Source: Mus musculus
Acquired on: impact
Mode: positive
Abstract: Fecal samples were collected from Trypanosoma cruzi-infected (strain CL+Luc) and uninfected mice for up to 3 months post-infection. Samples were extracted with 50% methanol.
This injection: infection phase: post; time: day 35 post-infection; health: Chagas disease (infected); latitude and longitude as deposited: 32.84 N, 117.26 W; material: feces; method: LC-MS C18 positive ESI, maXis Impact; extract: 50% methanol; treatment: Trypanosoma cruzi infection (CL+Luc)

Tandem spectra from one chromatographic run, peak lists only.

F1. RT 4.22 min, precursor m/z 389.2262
minor [below 20%]	91.059 95.089 109.103 120.084 121.104 127.078 133.105 135.084 137.063 147.119 149.105 161.063 202.035 211.153 226.037 259.150 264.121 271.096 281.085 285.111 313.108 318.201 319.202 331.210 344.115 353.249 355.121
major [above 20% of base peak]	317.196

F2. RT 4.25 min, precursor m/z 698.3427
minor [below 20%]	120.084 132.084 180.104 271.146 283.146 285.159 301.155 303.173 325.155 326.166 378.146 408.158 409.168 410.175 411.180 452.180 453.177 557.245 571.223 577.259 578.259 680.305
major [above 20% of base peak]	450.171 451.177 573.241 574.244 575.252 576.261

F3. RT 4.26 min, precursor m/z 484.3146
minor [below 20%]	84.087 86.103 110.075 123.118 126.024 133.101 156.080 161.134 173.136 180.104 181.108 199.150 206.124 269.137 287.144 299.141 323.143 341.155 345.144 349.144 361.166 438.298 464.280 466.295 481.262 482.295
major [above 20% of base peak]	359.161 360.165

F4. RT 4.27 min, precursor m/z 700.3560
minor [below 20%]	180.105 271.146 283.147 287.108 301.155 302.160 303.175 304.177 325.157 326.161 378.148 408.161 409.165 410.174 450.239 451.246 452.178 453.178 557.243 574.244 577.263 578.263
major [above 20% of base peak]	450.171 451.178 573.239 575.254 576.261 698.323

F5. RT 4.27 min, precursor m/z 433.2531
minor [below 20%]	81.076 95.089 119.087 121.104 124.044 130.068 133.106 135.124 147.117 159.121 180.107 181.052 193.127 229.079 233.169 247.088 263.085 342.211 351.183 353.245 361.137 362.226 363.228 369.196 387.213 413.299 414.142
major [above 20% of base peak]	361.221

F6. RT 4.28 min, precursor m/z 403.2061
minor [below 20%]	95.089 107.055 121.104 125.061 133.102 135.088 147.121 161.062 167.073 180.106 189.167 199.152 203.074 209.087 255.159 261.151 273.137 273.171 276.127 313.109 332.179 333.182 345.189 348.295 357.165 357.187 365.317
major [above 20% of base peak]	331.175

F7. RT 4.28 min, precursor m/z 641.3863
minor [below 20%]	84.085 118.072 167.074 169.100 180.105 183.152 211.144 231.154 259.150 260.155 284.163 285.164 347.152 358.219 383.232 385.129 413.224 417.158 470.228 471.233 482.230 484.247 514.219 515.228 526.308 639.302
major [above 20% of base peak]	345.146 346.150

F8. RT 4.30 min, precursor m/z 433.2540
minor [below 20%]	102.060 133.105 135.121 137.064 145.104 147.121 149.102 151.077 157.103 159.121 161.062 167.074 180.106 181.055 199.149 229.078 242.124 247.086 290.210 303.176 351.186 353.241 362.225 363.227 369.200 375.243 399.250
major [above 20% of base peak]	361.222

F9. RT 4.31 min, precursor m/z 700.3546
minor [below 20%]	180.106 181.107 271.146 283.144 285.091 287.107 301.158 302.160 303.171 304.178 325.159 378.147 380.189 408.160 410.176 452.179 453.186 573.305 574.245 575.254 576.261 578.275 680.314
major [above 20% of base peak]	450.172 451.177 573.240 577.267 698.323

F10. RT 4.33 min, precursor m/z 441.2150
minor [below 20%]	117.036 146.034 149.063 178.061 248.131 265.157 266.161 269.192
major [above 20% of base peak]	145.032 177.057

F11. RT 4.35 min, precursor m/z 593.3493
minor [below 20%]	271.146 285.161 345.177 346.180 466.234 467.241 469.256 470.261 591.318
major [above 20% of base peak]	343.167 344.174 468.250

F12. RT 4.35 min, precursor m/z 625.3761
minor [below 20%]	180.104 299.140 301.156 329.152 343.167 345.179 359.161 374.182 375.185 465.223 470.258 498.260 500.271 540.004 592.319 594.338 623.033 625.367
major [above 20% of base peak]	344.174 373.177 466.234 467.238 468.249 469.252 499.268 591.318 593.333 622.029

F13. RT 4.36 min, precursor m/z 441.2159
minor [below 20%]	105.072 131.075 137.062 138.096 149.065 150.061 156.079 157.107 159.119 161.103 178.060 180.106 187.113 199.150 206.117 217.125 241.199 251.182 252.185 265.160 270.197 297.187 315.195 323.094 439.317
major [above 20% of base peak]	145.031 177.057 269.192

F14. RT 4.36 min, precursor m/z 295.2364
minor [below 20%]	79.058 83.089 95.054 96.085 119.090 120.047 120.086 125.087 126.094 138.095 180.102 225.142 226.148 227.159 239.155 265.138 269.129 270.140 271.145 283.148 286.167
major [above 20% of base peak]	110.064 124.079 136.079 164.072 211.125 212.132 285.162

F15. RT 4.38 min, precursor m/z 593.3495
minor [below 20%]	271.146 345.178 346.181 466.235 467.242 468.251 469.257 470.264 471.267 591.319
major [above 20% of base peak]	343.167 344.174

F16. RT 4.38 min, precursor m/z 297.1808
minor [below 20%]	79.060 96.087 107.052 121.069 126.096 145.105 162.095 180.103 213.139 224.131 225.139 226.145 265.132 269.132 281.084 283.146
major [above 20% of base peak]	83.090 110.064 124.079 125.089 136.080 164.075 211.125 212.132 270.139 271.147 285.161 286.168

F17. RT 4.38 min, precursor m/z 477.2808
minor [below 20%]	81.078 86.102 107.091 110.075 126.027 130.089 133.105 137.063 147.119 156.076 180.108 185.138 209.121 225.166 251.148 253.087 283.167 323.143 339.102 343.171 351.188 352.189 355.130 369.193 407.261 475.245
major [above 20% of base peak]	405.247 406.251

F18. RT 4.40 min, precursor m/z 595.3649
minor [below 20%]	126.095 166.090 180.105 271.146 285.162 303.172 346.185 347.188 467.240 468.251 469.257 472.272 592.322
major [above 20% of base peak]	343.167 344.174 345.182 470.267 471.270 593.335

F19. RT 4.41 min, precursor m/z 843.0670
minor [below 20%]	84.085 132.081 137.082 186.128 212.069 224.070 241.097 299.142 341.131 356.106 805.030 828.034 837.039 837.374 837.707
major [above 20% of base peak]	72.086 86.101 87.060 88.044 129.105 136.079 184.075 214.122 244.169 833.380 833.717 834.047 834.383

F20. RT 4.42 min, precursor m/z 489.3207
minor [below 20%]	109.105 121.088 121.103 131.074 133.105 136.080 137.062 138.093 145.104 157.107 168.106 173.098 175.151 180.103 234.172 249.165 262.164 263.140 345.146 487.231 489.326
major [above 20% of base peak]	86.100 116.074 120.085 229.158 233.167 261.162 419.226

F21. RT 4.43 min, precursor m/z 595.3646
minor [below 20%]	126.095 166.090 180.105 271.147 285.162 303.172 337.254 346.184 347.188 462.269 467.239 469.257 471.270 472.273 592.322
major [above 20% of base peak]	343.167 344.174 345.180 468.250 470.266 593.334

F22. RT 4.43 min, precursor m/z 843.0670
minor [below 20%]	84.085 115.054 120.085 132.079 180.104 186.127 212.068 224.070 267.172 299.140 356.102 834.382 834.718 837.034 837.371
major [above 20% of base peak]	72.086 86.101 87.060 88.044 129.106 136.079 184.075 214.121 241.097 244.169 833.376 833.709 834.042

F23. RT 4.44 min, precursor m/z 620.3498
minor [below 20%]	107.053 137.063 180.105 207.123 236.129 250.147 278.197 307.202 343.164 373.178 425.244 442.272 456.267 464.219 465.227 468.250 474.286 540.005 592.321
major [above 20% of base peak]	206.120 277.193 454.271 455.270 466.234 467.241 472.281 473.285 591.319

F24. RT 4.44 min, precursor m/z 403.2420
minor [below 20%]	273.170 332.214 333.217
major [above 20% of base peak]	331.211

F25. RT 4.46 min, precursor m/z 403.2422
minor [below 20%]	273.169 332.215 333.217
major [above 20% of base peak]	331.211

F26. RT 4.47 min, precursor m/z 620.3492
minor [below 20%]	278.196 299.141 343.167 344.175 374.180 455.270 472.282 473.284 477.992 496.245 498.259 499.269 500.270 540.006 558.016 589.303 592.321 593.337
major [above 20% of base peak]	206.121 277.193 373.177 454.272 464.221 465.226 466.235 467.239 468.250 591.317

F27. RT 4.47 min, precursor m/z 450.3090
minor [below 20%]	95.090 98.065 115.088 134.034 138.067 145.104 149.062 150.071 165.056 175.041 177.055 195.140 201.059 250.147 253.200 267.171 292.071 293.151 325.109 351.088 405.291 447.276 448.278
major [above 20% of base peak]	110.075 133.031 137.063 156.080 404.292

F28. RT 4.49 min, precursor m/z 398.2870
minor [below 20%]	59.055 72.086 85.069 91.058 104.081 117.095 118.058 119.087 120.086 123.084 123.123 132.078 133.105 147.080 151.116 159.094 159.124 185.097 189.117 259.123 346.281 361.289 364.287 381.320 396.246
major [above 20% of base peak]	103.079 131.074 331.212

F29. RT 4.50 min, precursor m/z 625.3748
minor [below 20%]	180.105 299.142 343.167 344.173 359.162 373.177 374.181 455.989 464.219 465.224 469.255 475.997 477.992 498.259 499.268 500.272 540.007 558.018 590.308 591.319 592.325 594.337
major [above 20% of base peak]	466.236 467.239 468.250 593.336 622.029 623.035

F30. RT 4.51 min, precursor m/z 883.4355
minor [below 20%]	137.064 201.058 250.147 267.173 291.067 298.112 315.136 316.141 324.097 325.100 347.161 411.194 422.162 423.164 437.172 440.192 441.195 493.198 494.202 589.254 590.259 615.234 616.238 619.256
major [above 20% of base peak]	323.094 439.188 617.250 618.253

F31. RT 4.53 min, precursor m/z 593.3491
minor [below 20%]	126.025 137.063 166.089 177.058 180.103 208.067 209.134 299.140 301.108 319.243 325.160 337.253 338.257 346.182 444.250 462.271 463.272 467.242 468.250 469.257 471.270 472.266
major [above 20% of base peak]	343.167 344.174 345.180 466.234 470.265 591.321

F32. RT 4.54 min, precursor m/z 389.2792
minor [below 20%]	93.074 105.074 109.104 131.088 135.120 143.089 161.138 171.120 183.118 185.135 199.151 227.145 247.170 317.226 325.256
major [above 20% of base peak]	107.090 119.088 121.105 133.104 145.104 147.120 157.105 159.119 211.151 335.238 353.250 354.254 371.259

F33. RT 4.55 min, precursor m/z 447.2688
minor [below 20%]	95.092 110.073 121.104 124.079 130.089 134.031 135.121 136.066 137.064 140.110 147.119 149.136 156.080 159.121 173.136 185.136 213.166 223.133 225.129 253.199 271.209 287.165 287.196 317.196 376.239 377.243 395.297
major [above 20% of base peak]	375.237

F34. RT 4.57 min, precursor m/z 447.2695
minor [below 20%]	95.089 107.089 110.074 119.089 121.103 124.079 133.104 134.029 136.066 137.062 140.110 145.103 147.120 156.079 157.104 161.136 173.137 175.153 187.150 228.050 253.195 271.209 287.162 287.201 377.241 406.307
major [above 20% of base peak]	375.237 376.240

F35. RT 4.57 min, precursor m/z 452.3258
minor [below 20%]	95.089 111.079 119.088 133.107 137.063 145.105 147.119 159.120 160.122 173.135 199.149 213.167 227.182 255.214 271.209 281.230 377.247 379.301 407.310 408.321 415.328 449.266 450.289
major [above 20% of base peak]	110.075 156.080 253.199 397.314 406.308

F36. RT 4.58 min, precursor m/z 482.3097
minor [below 20%]	109.104 119.089 133.104 135.120 145.105 147.119 149.136 157.083 159.120 161.134 162.094 175.151 187.152 189.165 213.166 288.124 321.257 340.272 480.304
major [above 20% of base peak]	110.075 126.026 156.080 201.166 208.067 215.182 339.269 464.285 465.288

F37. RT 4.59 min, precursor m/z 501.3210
minor [below 20%]	86.101 110.075 116.074 124.080 131.088 132.084 133.107 134.100 135.120 145.104 147.120 151.114 156.079 218.176 228.051 229.158 246.170 247.173 274.163 285.190 345.150 462.269 498.319 499.321
major [above 20% of base peak]	98.100 217.172 245.167 273.162

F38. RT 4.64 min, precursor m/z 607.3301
minor [below 20%]	124.079 137.064 164.073 181.107 182.084 257.166 287.142 301.152 304.174 311.094 315.135 317.149 347.163 358.184 371.115 372.115 459.216 482.231 482.263 484.245 567.233 571.259 585.242 589.279 605.327
major [above 20% of base peak]	180.105 303.172 357.183

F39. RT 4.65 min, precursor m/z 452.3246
minor [below 20%]	95.065 107.089 109.104 111.076 112.090 121.105 124.043 128.074 133.105 135.120 144.103 145.104 147.120 157.083 159.119 161.136 180.103 185.136 211.149 213.166 261.186 355.263 397.309 407.310 408.323
major [above 20% of base peak]	110.075 156.079 406.307

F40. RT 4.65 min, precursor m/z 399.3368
minor [below 20%]	95.090 105.073 107.089 109.105 119.089 121.103 131.053 133.104 135.121 137.063 145.103 147.120 157.104 159.120 161.137 171.117 173.136 227.184 272.131 273.227 331.210 363.304 364.289 382.317 397.221 397.260
major [above 20% of base peak]	228.050 381.315

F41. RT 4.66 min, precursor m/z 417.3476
minor [below 20%]	93.074 107.088 109.103 121.071 121.106 133.104 135.120 137.099 143.089 145.104 147.120 157.104 159.121 161.135 173.135 185.136 187.151 191.110 201.166 213.166 273.223 274.171 346.192 381.317 397.310 399.327
major [above 20% of base peak]	273.169 345.190

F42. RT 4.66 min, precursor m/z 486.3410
minor [below 20%]	131.074 145.104 152.074 159.120 166.089 173.136 180.104 197.136 215.146 225.167 229.161 243.179 245.155 259.172 271.146 271.167 283.206 301.219 331.167 332.170 335.239 354.253 360.165 372.262 373.267
major [above 20% of base peak]	353.248 359.162 371.260

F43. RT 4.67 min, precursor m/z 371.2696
minor [below 20%]	95.089 119.089 121.104 131.088 161.134 171.119 185.135 199.150 225.167 237.165 245.156 252.190 255.176
major [above 20% of base peak]	105.074 107.090 133.105 135.119 145.105 147.121 157.104 159.120 173.136 197.136 211.151 259.172 335.238 353.250 354.255

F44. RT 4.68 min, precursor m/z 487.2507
minor [below 20%]	133.104 145.105 147.120 157.103 159.121 197.135 211.151 225.167 227.144 229.162 243.176 245.155 253.197 259.171 261.187 271.169 283.208 301.218 331.166 335.239 336.242 354.253 359.163 360.164 373.267
major [above 20% of base peak]	353.249 371.260 372.263

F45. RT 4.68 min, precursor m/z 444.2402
minor [below 20%]	72.086 121.103 126.027 135.120 138.066 147.120 149.135 151.116 161.136 173.138 179.071 219.065 244.217 251.149 268.176 285.118 289.218 290.142 327.125 351.086 398.203 415.225 426.196 427.188
major [above 20% of base peak]	137.063 243.213 250.146 267.173

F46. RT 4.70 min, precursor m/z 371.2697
minor [below 20%]	95.089 105.074 119.089 131.089 143.088 169.107 171.121 183.119 185.135 213.167 237.166 255.177 335.237 355.267
major [above 20% of base peak]	107.089 133.104 145.104 147.120 157.105 159.120 173.135 197.135 199.151 211.150 245.156 252.189 259.170 353.250

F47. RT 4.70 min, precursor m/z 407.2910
minor [below 20%]	119.089 201.166 209.135 259.171 271.100 309.224 343.266 355.117
major [above 20% of base peak]	107.089 145.105 147.121 157.105 159.120 185.135 197.135 199.151 213.167 227.146 231.178 245.156 307.243 313.110 325.254 335.239 353.249 354.254 371.260 372.261

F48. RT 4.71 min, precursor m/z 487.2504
minor [below 20%]	109.106 130.053 133.104 145.104 152.074 154.089 157.104 159.118 161.137 166.089 173.136 180.105 182.084 194.085 197.134 211.154 229.161 245.155 249.160 259.170 295.168 335.239 354.252 359.161 373.266
major [above 20% of base peak]	353.249 371.260 372.263

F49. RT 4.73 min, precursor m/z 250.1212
minor [below 20%]	107.038 109.054 135.052 140.030 150.001 152.060 165.025 167.030 183.054 184.047 194.053
major [above 20% of base peak]	134.049 182.052

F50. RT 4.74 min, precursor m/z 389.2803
major [above 20% of base peak]	105.074 107.088 119.088 121.105 133.105 135.120 145.103 147.120 157.105 159.120 161.135 173.136 185.136 199.151 201.168 211.150 213.166 227.144 245.155 253.198 259.170 335.238 337.252 353.249 354.254 355.264 371.260 372.268

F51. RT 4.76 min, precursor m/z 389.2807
minor [below 20%]	81.075 105.074 107.089 119.089 121.105 145.104 157.104 173.134 175.154 185.136 199.150 211.151 213.165 227.147 259.171 261.187 356.268 373.275
major [above 20% of base peak]	133.104 135.120 147.120 159.121 161.135 309.258 337.254 353.250 355.265 371.260
